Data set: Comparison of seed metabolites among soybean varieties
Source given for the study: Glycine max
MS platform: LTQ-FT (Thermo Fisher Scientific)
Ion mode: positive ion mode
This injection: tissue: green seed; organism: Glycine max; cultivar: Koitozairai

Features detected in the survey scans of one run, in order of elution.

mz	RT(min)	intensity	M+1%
235.181	24.74	1.2e4	-
524.141	24.83	1.0e4	-
1091.565	24.87	4.7e4	64
645.312	25.10	1.5e4	68
1289.620	25.10	1.3e4	72
235.180	25.19	1.5e4	14
1191.580	25.32	1.2e4	65
1075.571	25.36	1.8e4	53
810.416	25.58	1.8e4	-
1395.647	25.58	1.7e4	69
1107.560	25.58	8.4e3	73
698.325	25.58	7.8e3	89
929.510	25.63	1.1e4	-
727.329	25.90	1.7e5	82
1453.652	25.90	1.2e4	88
1045.559	25.90	1.1e4	61
727.346	25.94	1.6e4	123
235.180	25.94	1.4e4	18
235.181	26.04	1.2e4	21
698.325	26.09	3.4e4	62
1395.647	26.09	1.8e4	90
975.517	26.09	1.2e4	63
719.331	26.13	3.7e4	83
1107.516	26.17	6.6e4	70
1107.434	26.17	8.6e3	-
666.317	26.25	1.3e4	49
899.501	26.25	1.2e4	-
380.032	26.25	1.0e4	-
810.918	26.43	1.5e4	-
265.143	26.43	1.0e4	-
1379.652	26.43	8.5e3	70
1231.613	26.60	1.9e4	76
616.310	26.60	1.1e4	73
235.180	26.65	1.5e4	16
975.518	26.69	8.6e3	59
646.302	26.87	2.4e4	69
1233.591	26.87	1.4e4	64
659.310	27.05	1.2e4	96
1317.614	27.09	9.6e3	74
235.180	27.31	1.5e4	-
1085.555	27.36	3.8e4	66
1233.591	27.36	3.0e4	66
617.300	27.36	1.4e4	64
1160.077	27.36	1.1e4	-
1234.094	27.36	8.9e3	220
235.181	27.58	1.2e4	12
719.331	27.63	3.8e4	86
975.518	27.63	2.0e4	52
1437.660	27.67	6.3e4	106
1438.162	27.67	5.3e4	126
1437.807	27.67	9.9e3	89
1437.598	27.67	9.3e3	88
1437.743	27.67	8.5e3	100
1437.517	27.67	7.9e3	90
1438.242	27.67	7.1e3	119
1423.155	27.76	1.2e4	90
1055.544	27.94	1.4e4	54
1113.549	27.94	7.5e3	50
1421.663	28.07	5.3e4	90
711.334	28.07	2.9e4	61
1422.164	28.07	2.9e4	167
959.523	28.07	1.4e4	69
1421.599	28.07	7.6e3	90
704.326	28.12	1.2e4	68
1414.656	28.12	1.2e4	167
1407.651	28.12	1.1e4	88
1252.601	28.17	1.0e4	121
1083.540	28.26	4.4e4	61
1083.505	28.26	7.1e3	-
687.323	28.43	3.6e4	66
1373.641	28.43	1.7e4	75
1099.535	28.43	1.1e4	55
696.328	28.70	1.6e4	74
1391.651	28.70	1.5e4	98
929.511	28.70	7.1e3	53
235.180	28.75	1.4e4	-
380.032	28.75	9.6e3	-
1087.570	28.80	3.5e4	59
1053.528	28.80	2.3e4	61
943.528	28.80	7.9e3	53
1083.539	28.89	3.0e4	54
1245.594	29.03	3.9e4	77
1262.620	29.03	1.1e4	50
1113.550	29.03	1.1e4	85
1260.599	29.12	1.0e4	126
1275.603	29.21	1.2e5	86
1276.105	29.21	8.0e4	132
638.305	29.21	2.6e4	50
813.464	29.21	1.9e4	36
1275.384	29.21	9.7e3	79
1276.672	29.21	7.3e3	-
1284.119	29.21	7.1e3	135
1361.604	29.43	9.8e3	78
681.305	29.43	9.4e3	-
1246.552	29.66	1.2e4	33
1245.593	29.70	1.0e5	86
1246.096	29.70	6.7e4	129
783.454	29.70	1.9e4	58
623.300	29.70	1.9e4	95
1254.106	29.70	1.8e4	131
1245.490	29.70	1.3e4	77
1246.656	29.70	1.0e4	32
1262.619	29.70	9.0e3	69
1245.383	29.70	8.9e3	68
1057.559	29.70	7.4e3	65
959.522	29.83	2.6e4	77
235.180	29.83	1.5e4	-
1053.528	29.83	1.3e4	40
1073.555	30.14	2.5e4	66
235.181	30.14	1.6e4	-
1045.558	30.18	9.2e4	62
1045.487	30.18	1.5e4	55
380.032	30.22	9.5e3	-
913.517	30.30	1.7e4	36
635.416	30.30	1.3e4	37
930.541	30.30	8.9e3	54
1118.723	30.45	1.7e4	-
943.526	30.56	2.2e5	58
943.468	30.56	2.8e4	57
471.757	30.56	1.1e4	57
471.750	30.56	1.1e4	51
235.180	30.59	1.4e4	-
1119.727	30.88	1.1e4	-
810.416	30.92	1.8e4	83
1045.558	31.01	1.0e4	52
609.281	31.05	3.3e4	24
1043.543	31.10	1.4e4	56
1015.548	31.19	3.9e4	50
380.032	31.19	9.1e3	-
1029.528	31.28	1.4e4	64
235.180	31.45	1.5e4	-
913.516	31.54	9.4e4	41
899.501	31.57	1.0e4	43
270.084	31.61	2.8e4	10
646.110	31.61	1.1e4	33
269.080	31.64	1.3e5	25
537.155	31.64	8.0e4	29
269.076	31.64	2.6e4	18
269.084	31.64	2.0e4	24
269.071	31.64	1.8e4	16
269.077	31.64	1.7e4	28
537.135	31.64	1.2e4	26
134.540	31.64	8.1e3	-
877.355	31.68	1.8e4	51
1123.678	31.72	8.2e3	62
134.539	31.72	7.4e3	-
235.181	31.87	1.5e4	-
941.510	31.95	2.7e4	60
1085.551	32.02	1.5e5	61
542.768	32.02	1.2e4	60
380.032	32.02	1.1e4	-
542.759	32.02	1.0e4	55
797.468	32.05	4.3e4	36
235.180	32.05	1.5e4	15
1085.638	32.05	1.2e4	63
714.552	32.25	1.2e4	50
1117.580	32.39	2.6e4	54
235.180	32.39	1.4e4	-
1056.576	32.43	7.3e3	52
1039.547	32.48	6.1e4	94
1040.575	32.48	9.3e3	-
1039.404	32.48	9.2e3	113
1039.477	32.48	9.0e3	106
743.437	32.48	8.8e3	57
907.506	32.53	2.1e4	53
761.448	32.53	1.4e4	59
893.490	32.53	1.1e4	43
1039.443	32.53	8.5e3	109
1039.611	32.53	8.2e3	113
1040.111	32.53	7.3e3	96
376.038	32.58	2.1e4	10
1054.555	32.62	1.6e4	82
1055.540	32.62	1.4e4	66
1056.059	32.62	7.2e3	-
1102.700	32.71	1.5e4	-
1070.451	32.74	1.5e4	33
1071.492	32.74	7.4e3	-
1072.568	32.77	2.0e4	-
534.783	32.77	9.5e3	-
535.264	32.77	7.2e3	-
923.500	32.81	5.4e4	52
534.771	32.81	8.3e3	45
1069.594	32.84	4.0e4	41
1069.557	32.88	3.4e5	55
534.762	32.88	1.4e4	-
1070.661	32.88	7.1e3	30
1101.697	32.92	1.9e4	-
235.180	32.98	1.4e4	-
1085.554	33.02	1.2e4	60
1055.543	33.10	7.7e3	59
1031.543	33.10	7.2e3	71
911.501	33.14	1.8e4	46
1357.645	33.18	1.1e4	56
679.325	33.18	8.5e3	74
810.415	33.32	1.5e4	81
1025.533	33.36	7.7e3	70
1155.560	33.41	2.6e4	62
907.506	33.41	9.1e3	56
235.180	33.50	1.5e4	-
1070.563	33.58	2.1e4	37
